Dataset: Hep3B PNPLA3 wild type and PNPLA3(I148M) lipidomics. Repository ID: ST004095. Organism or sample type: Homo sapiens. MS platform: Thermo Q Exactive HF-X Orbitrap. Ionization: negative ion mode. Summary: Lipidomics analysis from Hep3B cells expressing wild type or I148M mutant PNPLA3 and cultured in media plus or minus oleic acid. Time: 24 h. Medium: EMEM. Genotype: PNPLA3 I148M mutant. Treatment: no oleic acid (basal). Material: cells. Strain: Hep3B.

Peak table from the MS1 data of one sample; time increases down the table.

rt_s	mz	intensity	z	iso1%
1281	578.869	7.7e4	-	-
1281	646.856	5.6e4	-	-
1281	692.855	3.7e4	-	-
1282	510.881	8.9e4	-	-
1282	737.580	7.7e4	-	-
1282	596.918	3.7e4	-	-
1283	572.924	7.7e4	-	-
1283	229.905	5.6e4	-	-
1283	624.868	4.6e4	-	-
1283	295.951	3.6e4	-	-
1284	621.474	4.2e4	-	-
1284	810.909	3.4e4	-	-
1285	859.588	1.1e5	-	-
1285	716.616	3.9e4	-	-
1285	738.583	3.8e4	-	-
1286	297.059	4.5e4	-	-
1286	792.860	4.0e4	-	-
1286	742.632	3.8e4	-	-
1286	432.865	3.4e4	-	-
1286	656.885	2.0e5	1	19
1286	797.602	1.9e5	1	50
1286	528.470	1.5e5	1	25
1286	793.629	1.0e5	1	44
1286	410.951	6.0e4	-	-
1286	843.592	5.0e4	1	72
1287	735.582	2.2e5	-	-
1287	860.590	7.6e4	-	-
1287	715.613	7.0e4	-	-
1287	723.686	4.6e4	-	-
1287	742.922	3.9e4	-	-
1287	570.518	3.7e4	-	-
1287	760.843	3.6e4	-	-
1287	1095.851	3.5e4	-	-
1287	300.096	3.5e4	-	-
1288	762.601	1.1e5	1	61
1288	249.036	1.0e5	-	-
1288	719.586	6.6e4	1	49
1289	724.872	6.5e4	-	-
1289	526.855	4.0e4	-	-
1289	718.855	3.6e4	-	-
